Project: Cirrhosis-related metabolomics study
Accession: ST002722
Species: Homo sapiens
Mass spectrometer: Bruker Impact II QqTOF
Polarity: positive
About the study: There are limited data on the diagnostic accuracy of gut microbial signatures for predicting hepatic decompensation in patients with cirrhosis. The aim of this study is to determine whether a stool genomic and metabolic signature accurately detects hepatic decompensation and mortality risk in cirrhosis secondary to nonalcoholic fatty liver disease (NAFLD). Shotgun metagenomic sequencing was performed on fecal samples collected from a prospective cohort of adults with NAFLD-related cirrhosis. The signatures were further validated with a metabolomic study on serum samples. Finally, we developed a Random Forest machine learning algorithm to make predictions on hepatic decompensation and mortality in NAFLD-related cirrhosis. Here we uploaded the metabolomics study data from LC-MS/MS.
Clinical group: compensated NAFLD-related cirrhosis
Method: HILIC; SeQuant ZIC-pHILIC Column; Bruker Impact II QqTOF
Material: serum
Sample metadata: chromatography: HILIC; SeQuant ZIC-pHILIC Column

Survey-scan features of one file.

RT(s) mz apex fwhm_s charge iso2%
253 827.175 1.8e3 42 - -
253 791.752 1.8e3 54 1 -
253 832.781 1.8e3 66 - -
253 707.496 1.7e3 60 - -
253 786.747 1.7e3 57 - -
253 785.546 1.6e3 72 - -
253 823.978 1.6e3 71 - -
253 876.611 1.6e3 66 - -
253 724.507 1.6e3 63 - -
253 722.305 1.5e3 68 - -
253 923.642 1.5e3 60 - -
253 743.519 1.5e3 80 - -
253 820.977 1.5e3 57 - -
253 810.164 1.4e3 48 - -
253 861.994 1.4e3 21 - -
253 826.979 1.4e3 60 - -
253 844.389 1.4e3 45 - -
253 858.094 1.4e3 21 2 -
253 854.591 1.4e3 24 - -
253 830.577 1.4e3 45 - -
253 839.185 1.4e3 60 - -
253 883.614 1.4e3 62 - -
253 905.132 1.3e3 51 2 -
253 721.676 1.3e3 48 - -
253 897.626 1.3e3 95 - -
253 824.769 1.3e3 27 - -
253 730.317 1.3e3 107 - -
253 868.005 1.3e3 24 - -
253 767.535 1.2e3 21 - -
253 894.116 1.2e3 18 2 -
253 872.600 1.2e3 51 - -
253 847.193 1.2e3 36 - -
253 850.991 1.1e3 21 - -
253 692.151 1.1e3 33 - -
253 864.805 1.1e3 30 - -
253 927.392 1.1e3 33 - -
253 762.340 1.1e3 74 - -
253 850.839 1.1e3 30 - -
253 845.186 1.1e3 39 - -
253 882.817 1.0e3 30 - -
253 908.880 1.0e3 27 - -
253 712.163 9.8e2 21 - -
253 792.047 9.8e2 59 - -
256 789.545 2.4e3 27 - -
256 794.956 2.4e3 57 - -
256 800.561 2.2e3 54 1 -
256 803.762 2.2e3 57 - -
256 774.343 2.2e3 45 - -
256 806.767 2.2e3 57 - -
256 812.367 2.1e3 63 - -
256 815.172 2.0e3 63 - -
256 756.731 2.0e3 57 - -
256 786.548 2.0e3 51 - -
256 771.342 2.0e3 83 - -
256 795.156 1.9e3 54 - -
256 830.180 1.9e3 66 - -
256 792.355 1.9e3 66 - -
256 777.940 1.9e3 57 - -
256 832.981 1.9e3 45 - -
256 789.150 1.9e3 66 - -
256 774.940 1.8e3 51 - -
256 768.937 1.8e3 77 - -
256 818.169 1.8e3 48 - -
256 835.982 1.8e3 42 - -
256 800.362 1.8e3 54 1 -
256 769.134 1.8e3 63 - -
256 824.374 1.8e3 57 - -
256 771.939 1.8e3 54 - -
256 765.339 1.8e3 66 1 -
256 806.365 1.8e3 74 - -
256 853.192 1.8e3 36 - -
256 724.911 1.7e3 77 - -
256 763.133 1.7e3 74 - -
256 753.731 1.7e3 57 - -
256 760.333 1.7e3 57 - -
256 687.480 1.7e3 60 - -
256 856.197 1.7e3 27 - -
256 763.331 1.6e3 33 - -
256 841.387 1.6e3 24 - -
256 454.294 1.6e3 45 - -
256 807.558 1.6e3 71 - -
256 771.144 1.6e3 98 - -
256 731.112 1.6e3 63 - -
256 812.964 1.5e3 48 - -
256 829.581 1.5e3 101 - -
256 807.160 1.5e3 54 - -
256 850.392 1.5e3 42 - -
256 795.552 1.5e3 66 1 -
256 714.003 1.4e3 30 - -
256 853.395 1.4e3 54 - -
256 804.161 1.4e3 63 - -
256 785.753 1.4e3 86 - -
256 836.378 1.4e3 42 - -
256 783.948 1.4e3 30 - -
256 711.500 1.3e3 66 - -
256 745.918 1.3e3 33 - -
256 742.919 1.3e3 54 - -
256 815.969 1.3e3 42 - -
256 706.831 1.2e3 57 - -
256 660.466 1.2e3 15 - -
